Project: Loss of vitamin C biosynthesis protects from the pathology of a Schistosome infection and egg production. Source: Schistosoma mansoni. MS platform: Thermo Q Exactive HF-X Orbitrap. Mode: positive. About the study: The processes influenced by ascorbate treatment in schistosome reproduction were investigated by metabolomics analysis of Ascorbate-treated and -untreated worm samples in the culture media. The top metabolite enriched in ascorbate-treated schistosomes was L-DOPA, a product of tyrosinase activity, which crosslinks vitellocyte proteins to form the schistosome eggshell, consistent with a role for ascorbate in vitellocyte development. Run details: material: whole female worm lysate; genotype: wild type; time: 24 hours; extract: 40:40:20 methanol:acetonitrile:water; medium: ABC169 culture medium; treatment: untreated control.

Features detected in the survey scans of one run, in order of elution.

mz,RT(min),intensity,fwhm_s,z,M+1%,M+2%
391.283,14.38,6.9e4,69,-,-,-
331.044,14.38,5.9e4,49,-,-,-
107.060,14.38,5.0e4,9,-,-,-
204.044,14.40,1.1e6,82,-,-,-
391.910,14.40,9.2e4,57,-,-,-
344.227,14.40,5.0e4,14,-,-,-
235.080,14.40,4.7e4,14,-,-,-
149.070,14.40,4.3e4,8,-,-,-
206.991,14.40,4.0e4,9,-,-,-
156.990,14.40,3.7e4,7,-,-,-
297.959,14.40,3.6e4,15,-,-,-
375.902,14.40,3.3e4,20,-,-,-
123.055,14.42,2.1e6,8,-,-,-
462.145,14.42,1.3e6,146,-,-,-
227.060,14.42,6.0e5,111,-,-,-
195.087,14.42,2.4e5,137,-,-,-
298.943,14.42,2.2e5,84,-,-,-
468.853,14.42,1.6e5,34,-,-,-
299.977,14.42,1.4e5,99,-,-,-
74.060,14.42,9.2e4,14,-,-,-
193.001,14.42,8.7e4,36,-,-,-
258.021,14.42,7.5e4,45,-,-,-
87.092,14.42,5.0e4,13,-,-,-
202.143,14.42,4.4e4,8,-,-,-
434.865,14.42,3.7e4,5,-,-,-
340.949,14.43,9.0e4,8,-,-,-
274.993,14.43,7.2e4,62,-,-,-
459.349,14.43,4.1e4,8,-,-,-
284.221,14.43,3.9e4,6,-,-,-
76.076,14.43,3.9e4,14,-,-,-
74.096,14.45,2.4e6,9,-,-,-
170.096,14.45,5.1e4,43,-,-,-
165.065,14.45,4.7e4,10,-,-,-
313.113,14.45,3.7e4,9,-,-,-
179.063,14.45,3.4e4,9,-,-,-
463.145,14.47,4.0e5,64,-,-,-
311.943,14.47,1.1e5,5,-,-,-
225.406,14.47,9.0e4,12,-,-,-
239.027,14.47,8.9e4,32,-,-,-
88.021,14.47,8.4e4,82,-,-,-
112.075,14.47,5.1e4,17,-,-,-
365.206,14.47,3.9e4,8,-,-,-
162.034,14.49,4.5e5,79,-,-,-
268.103,14.49,4.2e5,297,-,-,-
223.063,14.49,3.1e5,161,-,-,-
157.169,14.49,1.2e5,12,-,-,-
118.089,14.49,9.0e4,10,-,-,-
403.178,14.49,8.8e4,27,-,-,-
80.948,14.49,5.4e4,22,-,-,-
438.840,14.49,5.1e4,17,-,-,-
77.828,14.69,1.3e3,13,-,-,-
77.816,14.69,1.3e3,38,-,-,-
77.884,15.18,1.4e3,35,-,-,-
225.406,15.23,3.7e3,47,-,-,-
77.828,15.34,1.3e3,51,-,-,-
300.470,15.39,1.8e3,82,-,-,-
225.407,15.63,4.1e3,7,-,-,-
225.409,15.72,3.9e3,35,-,-,-
77.873,15.75,1.5e3,82,-,-,-
77.817,15.84,1.1e3,42,-,-,-
77.885,15.90,1.3e3,38,-,-,-
225.406,15.99,1.4e3,7,-,-,-
77.828,16.08,1.4e3,78,-,-,-
77.851,16.11,8.8e2,11,-,-,-
300.471,16.22,1.6e3,30,-,-,-
89.502,16.26,9.5e2,9,-,-,-
77.872,16.28,1.3e3,108,-,-,-
100.344,16.33,1.0e3,12,-,-,-
77.817,16.40,9.8e2,19,-,-,-
77.850,16.51,9.1e2,16,-,-,-
225.410,16.55,4.2e3,34,-,-,-
100.345,16.58,9.9e2,8,-,-,-
80.332,16.58,8.0e2,16,-,-,-
77.884,16.60,1.2e3,46,-,-,-
300.472,16.69,1.5e3,12,-,-,-
77.850,16.69,1.2e3,9,-,-,-
77.882,16.82,1.2e3,7,-,-,-
300.470,16.89,2.2e3,49,-,-,-
225.411,16.98,3.8e3,18,-,-,-
77.815,17.07,1.4e3,31,-,-,-
300.470,17.14,1.7e3,23,-,-,-
77.825,17.18,1.3e3,93,-,-,-
300.471,17.50,1.8e3,8,-,-,-
77.882,17.63,1.4e3,39,-,-,-
225.411,17.72,3.9e3,44,-,-,-
300.470,17.74,1.8e3,22,-,-,-
77.814,17.77,1.2e3,20,-,-,-
77.881,17.92,1.3e3,35,-,-,-
77.847,18.15,9.5e2,15,-,-,-
225.409,18.22,3.5e3,27,-,-,-
72.498,18.28,1.2e3,8,-,-,-
80.331,18.33,9.3e2,7,-,-,-
77.813,18.49,1.3e3,32,-,-,-
77.881,18.67,1.0e3,26,-,-,-
225.413,18.80,3.4e3,18,-,-,-
77.814,18.87,9.9e2,31,-,-,-
300.469,18.96,1.8e3,42,-,-,-
77.883,19.03,1.2e3,20,-,-,-
77.826,19.18,1.2e3,46,-,-,-
77.871,19.27,1.2e3,74,-,-,-
77.850,19.27,1.1e3,26,-,-,-
77.884,19.47,9.0e2,7,-,-,-
225.414,19.65,3.7e3,34,-,-,-
77.872,19.68,1.3e3,31,-,-,-
77.825,19.72,1.4e3,154,-,-,-
77.883,19.74,1.3e3,34,-,-,-
77.881,20.17,1.1e3,28,-,-,-
77.814,20.22,1.1e3,38,-,-,-
300.472,20.71,1.4e3,12,-,-,-
77.880,20.93,1.3e3,31,-,-,-
77.812,21.32,1.2e3,20,-,-,-
77.880,21.59,1.1e3,13,-,-,-
77.812,21.59,1.1e3,8,-,-,-
225.412,21.72,3.9e3,30,-,-,-
300.472,21.83,1.6e3,12,-,-,-
77.812,21.86,1.5e3,11,-,-,-
77.823,21.92,1.4e3,20,-,-,-
77.846,21.92,1.3e3,39,-,-,-
225.412,21.97,3.8e3,20,-,-,-
77.868,21.97,1.3e3,43,-,-,-
300.470,21.99,2.0e3,313,-,-,-
77.880,22.06,1.1e3,16,-,-,-
77.878,22.22,1.3e3,30,-,-,-
77.811,22.22,1.2e3,12,-,-,-
225.408,22.37,1.9e3,9,-,-,-
77.845,22.37,8.3e2,20,-,-,-
77.867,22.55,1.3e3,63,-,-,-
300.472,23.05,1.8e3,23,-,-,-
225.409,23.14,2.8e3,13,-,-,-
225.411,23.20,4.3e3,57,-,-,-
77.878,23.34,1.1e3,32,-,-,-
77.810,23.43,1.3e3,35,-,-,-
77.844,23.43,1.1e3,30,-,-,-
300.472,23.50,1.6e3,12,-,-,-
225.408,23.81,4.0e3,19,-,-,-
225.409,23.88,4.2e3,13,-,-,-
124.087,24.06,3.7e3,26,-,-,-
300.472,24.06,1.3e3,11,-,-,-
77.810,24.13,1.5e3,12,-,-,-
77.866,24.37,1.2e3,88,-,-,-
77.843,24.46,9.1e2,13,-,-,-
77.820,24.48,1.3e3,38,-,-,-
77.809,24.78,1.2e3,38,-,-,-
225.408,24.80,4.1e3,44,-,-,-
77.843,24.80,9.2e2,13,-,-,-
300.472,24.84,1.5e3,23,-,-,-
89.510,25.07,9.3e2,7,-,-,-
77.866,25.38,1.5e3,71,-,-,-
77.809,25.68,1.4e3,30,-,-,-
77.877,25.97,1.4e3,155,-,-,-
225.409,26.55,3.5e3,30,-,-,-
300.472,26.71,1.5e3,9,-,-,-
223.063,26.71,1.2e3,9,-,-,-
